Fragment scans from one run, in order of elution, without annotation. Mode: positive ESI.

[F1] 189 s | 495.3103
477.3005	100.0
495.3136	90.3
393.2415	36.5
459.2896	33.5
135.1167	29.0
411.2523	25.1
133.1010	19.9
449.3050	12.7
343.1901	12.5
323.2359	11.2
375.2318	10.9
341.1755	10.8
391.2268	10.1
421.2374	9.8

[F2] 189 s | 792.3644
173.0805	100.0
155.0695	5.0

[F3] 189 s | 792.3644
774.4156	100.0
173.0788	92.3
345.0121	56.7
258.9323	49.3
431.1949	28.3
775.3748	18.0
430.5005	12.9
732.3837	12.3
756.4449	11.5
764.4018	11.1
517.0372	8.9
603.2092	7.8
689.3539	7.5
748.5065	6.5

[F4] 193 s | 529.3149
511.2758	100.0
493.2640	32.2
495.2990	24.7
477.3144	18.6
437.2514	11.1
469.2304	9.9
349.0953	8.9
351.1752	8.8
512.2682	6.6
455.2857	5.9
459.2595	5.8
475.2471	5.7
333.1442	5.5
494.3728	5.1

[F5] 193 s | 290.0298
272.1166	100.0
273.0699	87.0
271.0865	53.8
255.1294	17.9
248.0238	12.6
231.1369	11.5
243.2036	11.2
247.1856	10.7
262.1327	10.0
258.0807	9.3
206.1374	8.9
254.1523	8.5
253.2278	8.0
232.9584	7.8

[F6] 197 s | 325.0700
307.1246	100.0
306.1055	17.2
267.0948	15.4
308.0920	12.3
265.1117	10.4
289.1940	9.2
279.1873	8.6
269.1226	7.6
251.1079	5.4
237.0881	5.1
297.1678	5.0
283.0572	4.5
293.1543	4.3
239.0343	4.3

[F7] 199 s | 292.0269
275.1212	100.0
274.1203	95.8
257.1237	46.2
273.1337	38.8
170.1035	20.9
239.1316	18.5
256.1415	9.7
208.1711	8.1
184.1714	7.8
222.1980	7.0
233.1022	6.7
163.0781	6.0
173.1464	5.4
191.1330	5.3

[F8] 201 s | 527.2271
509.2632	100.0
349.1419	47.1
331.1456	12.8
491.2889	11.5
508.4176	9.2
313.0602	6.7
153.0486	6.5
171.0678	5.5
510.2955	4.7
160.9940	4.7
467.2292	4.6

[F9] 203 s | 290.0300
273.1513	100.0
272.1468	98.9
255.2303	21.4
271.1370	18.0
229.1603	14.6
258.1519	14.5
176.1030	11.8
237.2998	11.5
233.0789	10.4
196.0731	8.9
262.1794	7.3
245.1612	7.3
232.0879	6.0
253.2097	5.6

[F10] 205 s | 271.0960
271.0960	100.0
253.1197	0.9
256.0716	0.7

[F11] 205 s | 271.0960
253.1146	100.0
254.1167	69.1
229.1004	23.4
243.0954	20.8
225.1111	20.4
171.1154	14.3
235.1270	12.8
211.1727	12.0
252.2307	11.3
215.1268	10.1
239.1659	10.0
199.1162	8.8
213.1359	7.3
227.1888	6.7

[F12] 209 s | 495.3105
495.3130	100.0
477.3003	87.6
393.2415	39.4
459.2903	27.8
411.2523	26.1
135.1166	20.2
133.1010	14.9
343.1906	14.3
409.2359	13.3
449.3048	12.0
391.2270	11.8
375.2312	11.3
407.2566	9.8
323.2365	9.5

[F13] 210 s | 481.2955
463.2649	100.0
445.2760	16.6
462.3318	13.1
393.2331	4.5

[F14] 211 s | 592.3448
493.2704	100.0
564.3666	68.8
574.3678	54.4
521.3104	28.0
394.2204	22.9
516.3699	16.5
547.3636	12.8
295.0658	10.5
575.3071	10.3
479.2779	8.9
422.2319	6.1
557.3363	5.9
573.5184	5.1
448.2181	4.9

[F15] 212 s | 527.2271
509.2443	100.0
349.1082	50.2
331.0880	20.4
313.1104	11.7
153.0333	11.4
491.2372	11.3
171.0054	10.2
508.3626	9.3
510.2634	7.4
161.0079	7.1
467.2275	4.9

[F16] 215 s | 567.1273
549.3643	100.0
454.3056	31.3
548.3982	30.8
531.3476	16.8
550.3744	13.0
507.2495	11.6
468.3401	11.1
539.3499	7.9
499.3096	7.8
509.3950	6.3
436.2787	5.6
521.3630	4.7
535.2796	4.6
481.3174	4.2

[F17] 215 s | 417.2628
381.2416	100.0
399.2523	71.3
417.2652	58.0
343.1898	21.7
313.1797	14.1
331.1894	12.7
275.1276	11.7
363.2303	10.8
329.2103	10.7
325.1790	9.7
273.1487	8.4
349.1994	6.9
339.1955	6.6
311.2000	5.4

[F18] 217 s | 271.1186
253.0801	100.0
243.0571	40.9
229.1698	27.3
211.1841	22.5
225.1570	16.3
254.0909	15.6
235.1514	12.2
215.0883	10.8
227.2650	9.8
213.1782	8.9
239.1102	8.7
175.1095	7.2
226.0852	7.1
189.0201	6.8

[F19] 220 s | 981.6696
850.5942	100.0
737.5226	77.4
666.4750	20.1
595.4648	19.3
963.5707	17.0
624.4623	11.4
482.3295	8.7
553.3625	6.5
755.5499	6.4
613.4982	4.0

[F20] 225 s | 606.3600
507.2995	100.0
578.3826	70.7
493.3119	36.4
588.3942	32.4
530.3733	27.8
535.3265	23.6
408.2334	18.9
561.4224	15.2
606.3592	13.6
394.3089	12.9
589.3705	9.9
521.3132	9.4
295.1083	7.4
571.3672	6.9

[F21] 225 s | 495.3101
495.3125	100.0
477.2999	79.0
393.2417	35.5
459.2889	33.3
135.1166	25.8
411.2527	22.6
133.1009	17.3
343.1903	15.7
341.1745	15.6
409.2356	13.2
375.2311	12.1
449.3051	10.5
325.1789	9.6
421.2373	9.5

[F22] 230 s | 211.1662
193.1700	100.0
175.1786	17.7
194.1391	12.0
151.1430	6.8
183.1681	5.9
137.1058	5.4
141.0927	5.3
153.1210	5.1
155.0925	4.1

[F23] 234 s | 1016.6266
661.3851	100.0
998.5955	39.0
643.3875	27.2
999.6747	4.1

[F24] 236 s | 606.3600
507.2695	100.0
578.3566	79.2
493.2505	46.1
588.3372	40.0
535.2844	27.1
394.2073	18.2
561.4036	17.6
530.3387	16.5
521.2298	16.4
408.2605	14.3
295.0680	13.6
589.3087	8.0
571.3307	6.7
462.2582	5.6

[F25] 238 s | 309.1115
291.1192	100.0
290.1518	11.4
292.1073	10.8
273.1559	6.1
281.1660	5.0
239.0475	4.6

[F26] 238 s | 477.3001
459.2574	100.0
393.2809	17.5
441.2736	14.4
449.3065	7.7
375.2243	6.8
357.2192	6.1
421.2483	5.8
435.2989	5.8
391.2608	4.2
417.2581	4.2
460.2759	4.1

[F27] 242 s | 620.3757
507.3316	100.0
521.3121	95.6
592.3871	95.1
544.3580	46.6
602.3744	40.9
408.2244	34.3
535.2657	24.8
575.3998	20.4
549.3506	18.3
309.0937	12.3
422.2792	9.9
295.0723	7.6
394.1911	6.5
425.3408	6.1

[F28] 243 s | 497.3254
479.3155	100.0
497.3292	82.1
461.3048	62.6
135.1166	59.0
395.2571	46.2
239.0912	37.1
411.2522	27.7
147.0802	26.0
133.1009	25.8
289.1425	22.5
343.1899	22.3
243.1740	22.1
423.2515	21.1
405.2418	20.1

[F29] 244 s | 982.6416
609.3961	100.0
425.2645	72.4
591.3862	48.6
538.3480	43.1
356.2429	33.0
296.1968	31.1
328.2475	30.0
627.4074	28.9
496.3116	28.8
510.3578	28.1
314.2074	27.5
397.2439	27.2
478.3019	26.3
201.1232	24.9

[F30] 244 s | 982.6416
627.4295	100.0
609.4418	25.4
964.6448	19.3

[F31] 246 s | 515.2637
497.3086	100.0
335.1780	34.3
479.2943	32.0
351.1459	24.4
333.1803	13.3
153.0526	7.1
317.1715	5.6
496.3676	5.5
147.0579	5.4
299.1750	4.6
163.0154	4.1

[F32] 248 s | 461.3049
443.2578	100.0
377.2224	25.5
425.2949	17.7
405.2415	17.0
419.2705	16.5
433.3674	15.9
321.1936	14.6
359.1536	7.7
393.2066	6.0
391.2283	5.9
341.1445	5.6
415.2886	5.1
327.1490	5.1
444.2543	4.6

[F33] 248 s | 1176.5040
1158.6064	100.0
1144.7292	15.9
662.4774	14.5
1140.3191	12.2
661.5829	11.5
1159.5535	8.8
1132.7144	8.3
1118.5333	6.4
1140.9594	4.9
1088.6670	4.9
1107.5555	4.4
1072.5867	4.3

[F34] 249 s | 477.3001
459.2851	100.0
393.2381	14.7
441.2132	14.1
341.1512	9.0
421.1732	8.9
391.2219	8.5
449.2335	8.0
351.1923	7.3
375.2326	6.9
458.5226	6.0
435.2620	5.9
357.1998	5.4
460.2257	5.1
371.1383	4.4

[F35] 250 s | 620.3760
507.2759	100.0
592.3784	93.4
521.3048	82.8
535.2906	30.0
408.1909	26.1
602.3417	22.6
544.3327	21.7
575.2955	21.0
549.2762	20.2
620.3705	15.0
295.0912	10.6
309.1855	7.7
394.2109	7.5
422.2708	7.5

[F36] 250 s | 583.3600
484.3504	100.0
565.3720	75.7
555.4397	73.9
539.4052	23.8
538.4195	21.0
385.2219	18.4
397.2981	14.6
564.5601	12.9
515.3698	11.3
547.3969	10.0
583.3559	9.6
566.3415	7.5
512.3250	6.4
554.7969	5.9

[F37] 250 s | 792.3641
775.4573	100.0
517.2346	72.5
774.6581	60.4
431.1692	44.3
327.0228	33.1
603.3033	30.9
345.1409	26.7
240.9899	24.2
689.3328	19.6
413.2832	18.6
585.2888	16.7
499.2395	14.7
155.0280	10.7
259.0465	9.4

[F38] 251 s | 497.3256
479.3155	100.0
497.3286	80.9
135.1167	65.7
461.3050	63.5
395.2574	44.6
239.0913	42.8
133.1010	31.6
411.2526	29.5
429.2626	26.3
147.0801	25.4
423.2524	24.1
243.1741	23.7
343.1897	22.9
289.1434	22.8

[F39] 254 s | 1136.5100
326.9860	100.0
603.3456	89.7
585.0571	89.6
431.1422	81.3
499.1802	78.8
412.9726	77.3
517.1958	76.9
240.9617	60.9
345.1181	60.1
671.3341	57.4
689.3550	56.8
1118.7593	41.7
775.2419	38.6
757.4166	33.5

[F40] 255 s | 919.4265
901.4551	100.0
883.4391	15.8
859.5816	7.7
887.5838	7.6
902.4628	7.4
861.6157	6.6
875.5573	5.9
884.4428	5.2
851.5549	4.8

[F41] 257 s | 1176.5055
1158.5316	100.0
662.6123	18.5
1144.6810	14.0
1159.1326	13.6
1116.6575	10.7
1107.8641	10.1
1132.8495	10.0
1140.7836	9.1
1062.7201	7.5
993.6481	6.9
756.6287	6.5
1046.2665	6.3
1130.8798	5.8
1082.7522	5.6

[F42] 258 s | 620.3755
507.2547	100.0
592.3464	88.2
521.2675	74.7
602.3181	33.7
535.2688	29.9
408.1980	23.4
575.3425	22.4
549.3073	16.1
544.3369	13.7
295.0683	10.8
394.1786	8.0
390.2974	5.8
422.1972	5.6
479.3303	5.0

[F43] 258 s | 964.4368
431.1524	100.0
517.3029	99.3
327.0135	95.7
603.2241	93.0
240.9400	74.1
689.2509	69.9
499.0761	67.7
413.0100	64.3
345.1077	61.4
585.3228	54.0
947.5002	40.6
671.3733	38.4
946.8199	35.1
757.3736	22.4

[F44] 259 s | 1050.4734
517.1798	100.0
1032.7118	99.8
603.2621	99.2
431.1189	90.4
327.0128	87.0
585.1537	73.4
671.2173	70.7
689.3050	65.9
413.2449	64.5
345.1090	60.2
240.9047	56.2
775.2463	50.1
1033.6002	48.5
757.0804	45.8

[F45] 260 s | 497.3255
479.3160	100.0
497.3297	72.4
461.3053	65.2
135.1167	61.5
395.2573	51.1
239.0912	35.8
147.0802	29.5
133.1011	26.4
411.2529	26.3
429.2627	23.5
145.0647	22.6
423.2526	21.2
339.1946	20.6
289.1433	19.5

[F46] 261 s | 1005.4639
987.6196	100.0
986.5898	29.3
988.5824	16.9
969.6911	16.0
945.4882	12.6
973.5338	12.3
961.6644	10.4
947.5768	9.9
892.5159	8.3
970.5096	7.7
974.7750	7.4
960.7145	7.3
929.4847	5.9
968.8224	5.7

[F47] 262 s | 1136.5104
327.0294	100.0
499.1751	84.9
431.1818	82.5
603.2872	81.8
517.1605	78.9
689.1910	76.3
671.3304	68.3
413.1729	66.5
240.9756	66.3
585.3074	65.4
345.0514	61.1
775.3668	35.2
757.4465	33.5
843.3818	28.2

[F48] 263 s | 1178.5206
1160.6981	100.0
599.6153	18.1
1146.7802	9.6
1134.7025	9.5
1142.5963	8.8
1118.6161	8.6
966.5436	5.9
1015.8290	5.5
1161.6638	5.4
1065.9944	5.3
499.5782	5.0
1109.1190	4.2
1120.9360	4.2
1109.7981	4.2

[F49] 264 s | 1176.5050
1158.7886	100.0
1122.7202	32.4
1159.5480	24.4
623.6948	22.6
466.5093	20.7
1042.4537	18.6
620.3779	18.2
1138.1947	15.9
949.8600	15.8
1160.9680	14.4
1146.4923	14.0
894.3878	13.0
749.5233	12.2
1130.8179	12.2

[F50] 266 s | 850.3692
832.4929	100.0
571.1769	27.7
814.6514	26.6
833.5436	22.5
815.4017	14.0
489.2476	7.8
409.1411	7.4
796.5298	7.3
790.4777	7.1
627.5533	6.2
471.3224	5.7
818.3367	5.6
599.4966	5.0
327.0939	4.8

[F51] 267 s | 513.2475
495.2900	100.0
349.1355	34.7
335.1688	33.3
477.3031	11.8
331.1413	7.0
153.0265	6.9
147.0399	6.4
171.0511	6.1
313.1510	4.8
445.3341	4.4
299.1522	4.4
317.1515	4.3

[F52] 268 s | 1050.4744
327.0130	100.0
603.3323	98.1
517.2679	90.8
431.1061	86.0
499.2169	82.1
585.1320	75.5
671.2592	73.7
1033.5543	70.1
240.9497	66.2
689.4321	64.6
413.1989	64.4
345.1410	56.3
775.3535	47.4
757.4332	30.0

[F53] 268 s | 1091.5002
1073.5668	100.0
1047.6562	13.2
1055.5013	9.6
1019.5893	8.9
575.3797	7.2
885.3022	7.1
747.2910	6.6
957.5098	6.4
648.4415	5.9
1015.6487	5.5
881.5022	5.2
921.4473	5.2
517.2410	5.1
1061.2451	4.8

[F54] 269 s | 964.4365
155.0699	100.0
241.1066	10.4
259.1173	4.3
173.0803	4.2

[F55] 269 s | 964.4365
947.4455	100.0
603.2531	86.4
517.2221	84.2
946.5896	81.9
431.1089	80.6
326.9943	70.3
689.1965	67.6
240.9452	60.7
345.0988	52.6
499.2532	52.5
413.1102	50.1
585.1554	43.6
671.2778	39.9
757.1964	29.8

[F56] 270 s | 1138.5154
326.9734	100.0
586.1548	79.3
500.1271	77.7
413.0597	71.9
431.2009	66.0
672.4240	65.4
604.2478	60.9
499.0345	60.1
587.2612	58.5
240.9404	58.3
328.0761	57.0
518.2726	55.5
1121.5144	49.4
605.2735	48.9

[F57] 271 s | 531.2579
513.2307	100.0
335.1504	20.7
495.3026	15.5
367.1489	15.5
503.3513	8.0
153.0051	7.4
431.2151	6.0
477.2515	5.4
317.1550	4.9
463.3323	4.9
147.0081	4.9
514.1456	4.7
502.3749	4.6
432.2643	4.6

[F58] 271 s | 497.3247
479.3160	100.0
461.3054	70.7
135.1166	69.7
497.3318	67.7
147.0802	62.5
395.2574	54.0
145.0646	26.4
239.0909	25.6
289.1432	25.3
109.1009	24.1
411.2516	22.3
163.0750	20.8
343.1900	20.6
413.2678	19.8

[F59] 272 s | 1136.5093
603.2643	100.0
517.1861	94.6
326.9680	91.2
671.2789	71.2
499.2014	68.2
413.1536	67.7
689.2637	64.5
345.1269	64.4
431.2115	64.0
585.2533	59.9
757.1454	55.3
241.1293	42.4
861.3785	33.5
584.5191	26.3

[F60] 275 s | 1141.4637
1141.4641	100.0
711.2827	14.9
625.2459	14.5
797.3187	12.4
539.2090	12.2
883.3560	11.0
1055.4288	9.2
969.3918	9.0
453.1722	8.8
367.1356	6.1
281.0990	3.3

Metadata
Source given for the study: soil microbial community
Acquired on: LTQ Orbitrap Velos Pro
This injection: time: 90 min after wet-up; method: LC-MS/MS positive mode, reversed-phase lipidomics; treatment: rewetting with water to 19% gravimetric water; material: arid grassland soil
Study: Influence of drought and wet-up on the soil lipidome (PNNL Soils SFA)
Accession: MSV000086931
